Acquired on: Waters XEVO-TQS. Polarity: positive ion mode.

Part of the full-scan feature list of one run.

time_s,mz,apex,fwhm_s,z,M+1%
427,395.884,1.2e6,61,-,-
427,466.801,9.2e5,22,-,-
427,528.438,7.5e5,19,-,-
427,466.545,5.6e5,23,-,-
430,456.817,8.3e5,49,-,-
430,558.713,6.4e5,30,-,-
434,507.317,1.2e6,30,-,-
434,431.855,1.1e6,14,-,-
434,385.835,1.1e6,52,-,-
434,396.012,1.0e6,42,-,-
434,508.789,8.3e5,30,-,-
434,598.780,6.0e5,20,-,-
434,537.271,5.1e5,26,-,-
437,395.628,2.3e6,52,-,-
437,430.318,9.1e5,49,-,-
437,571.642,8.8e5,20,-,-
437,563.705,8.1e5,23,-,-
437,467.121,7.5e5,23,-,-
437,427.886,7.4e5,20,-,-
437,422.766,7.3e5,39,-,-
437,501.236,6.5e5,49,-,-
441,563.833,1.1e6,42,-,-
441,408.813,1.0e6,55,-,-
441,456.561,8.1e5,58,-,-
441,430.894,7.6e5,39,-,-
441,456.369,7.4e5,26,-,-
441,432.111,7.3e5,26,-,-
444,430.702,1.5e6,20,-,-
444,395.692,1.4e6,33,-,-
444,507.253,6.4e5,61,-,-
444,490.419,4.5e5,23,-,-
447,457.201,1.1e6,61,-,-
447,508.853,9.1e5,42,-,-
447,359.785,7.5e5,17,-,-
447,564.345,6.4e5,36,-,-
447,537.399,5.4e5,33,-,-
451,465.841,2.0e6,87,-,-
451,527.926,1.2e6,39,-,-
451,527.670,7.1e5,36,-,-
454,421.870,2.1e6,19,-,-
454,385.963,9.3e5,33,-,-
454,422.830,8.1e5,70,-,-
454,466.737,6.8e5,41,-,-
454,670.210,6.8e5,61,-,-
454,395.756,6.8e5,38,-,-
454,427.630,5.8e5,32,-,-
454,571.834,5.7e5,44,-,-
454,493.555,5.6e5,57,-,-
457,466.097,2.1e6,39,-,-
457,500.468,1.3e6,38,-,-
457,563.641,9.2e5,42,-,-
457,537.143,8.6e5,41,-,-
457,456.881,8.6e5,25,-,-
457,506.101,7.9e5,28,-,-
457,514.997,7.0e5,19,-,-
457,432.047,5.9e5,28,-,-
457,599.292,5.5e5,70,-,-
457,488.819,5.1e5,28,-,-
460,373.994,7.4e5,28,-,-
460,385.707,7.2e5,73,-,-
460,457.393,5.9e5,32,-,-
463,395.564,1.0e6,36,-,-
466,490.163,1.1e6,54,-,-
466,501.620,9.8e5,22,-,-
466,279.074,8.0e5,25,-,-
466,508.725,7.7e5,38,-,-
466,493.876,7.3e5,28,-,-
466,385.643,6.1e5,32,-,-
470,572.730,1.2e6,32,-,-
470,508.149,9.0e5,58,-,-
470,505.909,8.1e5,51,-,-
470,466.993,7.7e5,22,-,-
470,669.826,7.5e5,41,-,-
470,598.396,7.4e5,28,-,-
470,494.132,6.4e5,54,-,-
470,598.652,6.3e5,35,-,-
473,506.036,9.1e5,166,-,-
473,432.623,7.0e5,38,-,-
473,598.844,6.9e5,35,-,-
473,506.164,5.7e5,41,-,-
473,487.667,5.3e5,28,-,-
476,465.585,1.6e6,25,-,-
476,536.823,8.5e5,41,-,-
476,515.189,7.1e5,19,-,-
476,433.071,5.5e5,35,-,-
479,492.979,1.9e6,38,-,-
479,429.550,1.2e6,73,-,-
479,359.785,9.0e5,32,-,-
479,423.086,8.7e5,16,-,-
479,395.948,8.4e5,41,-,-
479,563.449,7.2e5,47,-,-
479,422.894,5.3e5,25,-,-
479,453.936,4.6e5,32,-,-
482,466.161,3.8e6,16,-,-
482,492.595,1.9e6,28,-,-
482,527.862,9.1e5,54,-,-
482,508.085,8.6e5,25,-,-
482,456.945,6.2e5,22,-,-
482,528.182,6.1e5,51,-,-
482,466.545,6.1e5,22,-,-
482,454.000,5.3e5,25,-,-
485,505.524,1.2e6,57,-,-
485,493.747,1.1e6,28,-,-
485,231.070,9.0e5,25,-,-
485,400.748,8.9e5,22,-,-
485,430.894,8.9e5,35,-,-
485,490.099,7.1e5,41,-,-
485,506.997,5.1e5,25,-,-
489,422.062,2.0e6,28,-,-
489,500.596,1.5e6,25,-,-
489,473.714,1.5e6,35,-,-
489,489.523,9.9e5,19,-,-
489,489.651,8.4e5,63,-,-
489,564.217,8.4e5,57,-,-
489,505.844,8.2e5,38,-,-
489,359.273,8.2e5,32,-,-
489,430.638,7.8e5,22,-,-
489,527.734,6.8e5,117,-,-
489,436.655,5.3e5,25,-,-
492,492.659,1.9e6,25,-,-
492,429.678,1.2e6,44,-,-
492,423.022,8.0e5,25,-,-
492,572.346,7.9e5,28,-,-
492,500.404,6.7e5,44,-,-
492,537.079,6.5e5,60,-,-
492,571.706,5.9e5,57,-,-
492,506.293,5.8e5,19,-,-
492,493.812,5.8e5,51,-,-
492,278.690,5.4e5,25,-,-
492,630.206,5.0e5,35,-,-
492,596.220,4.9e5,22,-,-
492,423.150,4.3e5,19,-,-
492,452.080,3.6e5,32,-,-
495,527.798,1.2e6,70,-,-
495,359.337,8.9e5,22,-,-
495,456.881,6.2e5,35,-,-
495,493.620,6.1e5,28,-,-
495,508.405,5.9e5,41,-,-
495,431.663,4.9e5,32,-,-
498,501.236,1.4e6,41,-,-
498,501.172,8.9e5,111,-,-
498,492.403,8.7e5,104,-,-
498,505.652,7.5e5,22,-,-
498,432.047,7.4e5,28,-,-
498,467.057,6.9e5,38,-,-
501,394.348,1.2e6,28,-,-
501,507.253,7.6e5,38,-,-
504,500.916,1.2e6,47,-,-
504,456.689,1.1e6,35,-,-
504,514.421,9.8e5,25,-,-
504,571.770,8.3e5,19,-,-
504,491.059,6.9e5,25,-,-
504,571.834,5.6e5,66,-,-
504,599.740,4.9e5,19,-,-
508,118.037,1.9e6,66,-,-
508,466.289,1.7e6,25,-,-
508,278.882,1.2e6,19,-,-
508,505.716,8.8e5,82,-,-
508,358.441,8.6e5,35,-,-
508,466.417,8.3e5,70,-,-
508,493.363,7.8e5,38,-,-
508,514.869,7.5e5,35,-,-
508,466.801,7.4e5,54,-,-
508,572.026,7.3e5,41,-,-
508,466.865,7.2e5,101,-,-
508,490.483,6.8e5,22,-,-
508,432.687,6.4e5,32,-,-
508,528.310,6.1e5,32,-,-
508,515.381,5.9e5,22,-,-
508,415.277,4.8e5,25,-,-
511,564.153,1.1e6,41,-,-
511,491.123,1.1e6,44,-,-
511,493.940,9.8e5,28,-,-
511,359.273,8.3e5,13,-,-
511,457.137,7.4e5,32,-,-
511,527.606,7.4e5,79,-,-
511,395.820,6.8e5,41,-,-
511,642.559,5.6e5,22,-,-
511,465.393,5.3e5,25,-,-
514,466.609,1.5e6,22,-,-
514,514.805,9.1e5,38,-,-
514,465.457,8.9e5,118,-,-
514,466.929,8.3e5,32,-,-
514,527.926,8.2e5,60,-,-
514,439.279,6.6e5,22,-,-
517,563.641,1.2e6,63,-,-
517,466.353,1.1e6,41,-,-
517,396.204,1.1e6,47,-,-
517,599.100,9.1e5,32,-,-
517,430.766,5.8e5,47,-,-
517,484.531,5.7e5,19,-,-
517,396.076,5.4e5,19,-,-
520,430.062,1.2e6,44,-,-
520,564.345,9.1e5,25,-,-
520,431.919,7.1e5,25,-,-
520,390.571,6.0e5,19,-,-
520,407.981,5.5e5,35,-,-
520,408.045,5.4e5,28,-,-
520,430.446,4.6e5,41,-,-
520,501.300,4.5e5,47,-,-
